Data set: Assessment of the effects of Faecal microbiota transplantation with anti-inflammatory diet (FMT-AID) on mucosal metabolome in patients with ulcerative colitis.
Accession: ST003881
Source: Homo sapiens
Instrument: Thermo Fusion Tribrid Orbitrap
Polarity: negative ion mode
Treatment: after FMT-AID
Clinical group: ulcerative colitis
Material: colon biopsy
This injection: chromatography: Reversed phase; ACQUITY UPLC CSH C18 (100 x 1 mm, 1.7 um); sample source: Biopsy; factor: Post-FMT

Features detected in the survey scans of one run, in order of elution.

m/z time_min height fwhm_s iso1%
257.176 9.22 1.4e4 21 -
423.252 9.22 9.2e3 14 -
227.129 9.25 6.3e4 11 -
378.151 9.25 4.6e4 7 -
297.135 9.25 3.0e4 7 -
399.203 9.25 2.6e4 7 -
221.118 9.25 2.2e4 12 -
335.102 9.25 1.9e4 7 -
238.078 9.25 1.3e4 80 -
297.171 9.25 1.3e4 20 -
193.992 9.25 1.2e4 57 -
598.274 9.25 8.1e3 21 -
437.216 9.28 8.4e4 11 24
272.187 9.28 8.0e4 9 -
407.240 9.28 6.8e4 7 -
431.229 9.28 5.3e4 7 -
530.287 9.28 3.5e4 45 -
188.952 9.28 2.6e4 12 -
405.205 9.28 2.3e4 12 -
578.310 9.28 2.1e4 27 -
279.124 9.28 2.1e4 7 -
271.155 9.28 1.6e4 23 -
365.141 9.28 1.2e4 46 -
325.202 9.28 1.2e4 7 -
299.187 9.28 1.1e4 9 -
112.972 9.28 8.3e3 29 -
294.184 9.31 6.0e4 7 -
209.155 9.31 5.2e4 7 -
451.232 9.31 4.2e4 11 -
553.371 9.31 3.9e4 34 -
411.239 9.31 3.9e4 9 -
594.378 9.31 3.9e4 27 -
207.012 9.31 2.6e4 114 -
429.250 9.31 2.1e4 11 -
190.949 9.31 2.0e4 12 -
473.182 9.31 1.9e4 9 -
393.228 9.31 1.6e4 16 -
532.303 9.31 1.4e4 39 -
301.166 9.31 1.4e4 9 -
117.925 9.31 1.1e4 133 -
481.300 9.31 1.1e4 14 -
512.269 9.31 1.1e4 39 -
452.305 9.31 1.1e4 21 -
353.179 9.31 1.0e4 20 -
100.926 9.31 9.9e3 119 -
492.310 9.31 9.8e3 28 -
285.171 9.31 9.6e3 30 -
177.092 9.34 5.6e4 9 -
235.098 9.34 2.6e4 12 -
255.160 9.34 1.3e4 34 -
409.224 9.34 1.2e4 9 -
130.928 9.34 1.0e4 14 -
487.193 9.37 8.1e4 7 -
646.189 9.37 6.3e4 7 -
431.171 9.37 5.9e4 7 -
481.176 9.37 5.1e4 5 -
209.082 9.37 3.8e4 9 -
293.180 9.37 3.1e4 30 -
421.142 9.37 3.0e4 7 -
189.128 9.37 2.9e4 9 -
327.218 9.37 2.6e4 14 -
143.071 9.37 1.7e4 117 -
598.308 9.37 9.1e3 18 -
233.118 9.40 6.0e4 11 -
247.170 9.40 2.2e4 7 -
301.202 9.40 1.8e4 5 -
540.367 9.40 1.7e4 39 -
595.382 9.40 1.5e4 46 -
102.949 9.40 8.0e3 11 -
241.145 9.43 4.1e4 11 -
195.103 9.43 2.7e4 11 -
267.160 9.43 1.8e4 29 -
420.156 9.46 9.8e4 7 -
227.048 9.46 8.1e4 9 -
403.190 9.46 5.6e4 9 -
795.504 9.46 5.2e4 7 35
430.208 9.46 4.5e4 7 -
420.277 9.46 3.2e4 9 -
229.045 9.46 2.7e4 7 -
223.134 9.46 2.6e4 16 -
311.186 9.46 2.3e4 16 -
420.331 9.46 2.2e4 7 -
499.164 9.46 1.9e4 7 -
472.221 9.46 9.9e3 7 -
256.192 9.49 7.1e4 7 -
191.108 9.49 5.1e4 9 -
422.554 9.49 4.3e4 7 -
417.966 9.49 4.2e4 7 -
394.297 9.49 4.1e4 7 -
105.062 9.49 3.3e4 9 -
172.958 9.49 2.5e4 37 -
218.963 9.49 1.8e4 25 -
105.063 9.49 1.6e4 9 -
105.313 9.49 1.4e4 7 -
239.060 9.49 1.4e4 14 -
472.212 9.49 1.1e4 7 -
112.988 9.49 8.1e3 14 -
173.538 9.52 7.4e4 16 -
251.114 9.52 5.6e4 5 -
420.224 9.52 4.1e4 7 -
315.182 9.52 3.9e4 13 -
686.421 9.52 3.6e4 11 50
215.165 9.52 1.7e4 21 -
183.103 9.52 1.1e4 7 -
130.947 9.52 9.8e3 25 -
492.181 9.55 9.9e4 12 23
464.277 9.55 7.9e4 12 24
943.616 9.55 6.3e4 9 48
700.437 9.55 3.7e4 12 41
837.552 9.55 2.8e4 12 50
787.471 9.55 2.3e4 9 -
504.202 9.55 2.2e4 16 -
672.406 9.55 2.1e4 11 -
714.453 9.55 2.0e4 11 -
640.400 9.55 2.0e4 11 -
825.552 9.55 1.8e4 14 54
211.134 9.55 1.5e4 12 -
462.261 9.55 1.4e4 11 -
478.256 9.55 1.2e4 7 -
130.946 9.55 1.0e4 11 -
486.228 9.55 9.8e3 11 -
331.192 9.55 9.7e3 9 -
450.261 9.55 8.8e3 7 -
227.129 9.58 6.6e4 11 -
329.153 9.58 6.0e4 7 -
377.158 9.58 5.9e4 9 -
255.080 9.58 3.3e4 7 -
195.139 9.58 3.3e4 7 -
287.223 9.58 2.8e4 34 -
407.187 9.58 1.2e4 7 -
438.299 9.58 1.1e4 37 -
392.208 9.58 1.0e4 21 -
504.310 9.58 9.4e3 16 -
210.077 9.61 6.0e4 7 -
355.176 9.61 4.7e4 7 -
816.541 9.61 3.8e4 7 -
704.338 9.61 3.5e4 12 -
397.260 9.61 3.4e4 16 -
337.166 9.61 2.5e4 11 -
568.396 9.61 2.4e4 18 -
568.384 9.61 2.0e4 28 -
481.300 9.61 1.3e4 7 -
747.566 9.61 1.2e4 14 -
169.123 9.64 7.3e4 5 -
339.182 9.64 5.6e4 7 -
401.195 9.64 5.0e4 7 -
280.083 9.64 4.7e4 7 -
654.308 9.64 3.7e4 18 37
325.202 9.64 3.7e4 9 -
233.118 9.64 3.6e4 9 -
377.234 9.64 3.4e4 11 -
618.378 9.64 3.2e4 14 31
640.293 9.64 2.9e4 16 33
585.352 9.64 2.8e4 18 -
776.545 9.64 2.3e4 16 42
698.320 9.64 2.3e4 12 -
437.267 9.64 2.2e4 14 -
518.287 9.64 2.0e4 53 -
279.160 9.64 1.8e4 12 -
338.234 9.64 1.6e4 11 -
459.215 9.64 1.6e4 7 -
828.577 9.64 1.6e4 16 -
612.388 9.64 1.4e4 11 -
508.307 9.64 1.3e4 7 -
541.336 9.64 1.2e4 25 -
201.113 9.64 1.2e4 27 -
830.593 9.64 1.2e4 14 -
598.309 9.64 1.1e4 14 -
215.129 9.67 8.2e4 7 -
436.283 9.67 7.0e4 21 25
508.341 9.67 4.7e4 18 24
307.192 9.67 4.5e4 7 -
355.249 9.67 2.5e4 16 -
426.226 9.67 2.4e4 64 -
456.161 9.67 1.8e4 9 -
568.510 9.67 1.7e4 18 -
514.166 9.67 1.6e4 21 -
528.310 9.67 1.5e4 20 -
142.090 9.67 1.4e4 14 -
530.326 9.67 1.1e4 30 -
722.514 9.67 9.7e3 12 -
130.929 9.67 9.0e3 20 -
449.174 9.70 9.7e4 12 -
506.325 9.70 7.1e4 16 31
427.158 9.70 6.1e4 14 21
850.598 9.70 5.2e4 12 48
476.278 9.70 3.9e4 21 26
255.160 9.70 3.6e4 11 -
452.315 9.70 3.5e4 18 -
343.140 9.70 3.4e4 9 -
457.191 9.70 3.2e4 12 -
475.164 9.70 2.4e4 11 -
331.249 9.70 2.1e4 11 -
411.275 9.70 1.9e4 9 -
307.155 9.70 1.9e4 16 -
568.210 9.70 1.7e4 20 -
502.294 9.70 1.6e4 16 -
287.186 9.70 1.5e4 25 -
326.234 9.70 1.4e4 9 -
525.282 9.70 1.2e4 14 -
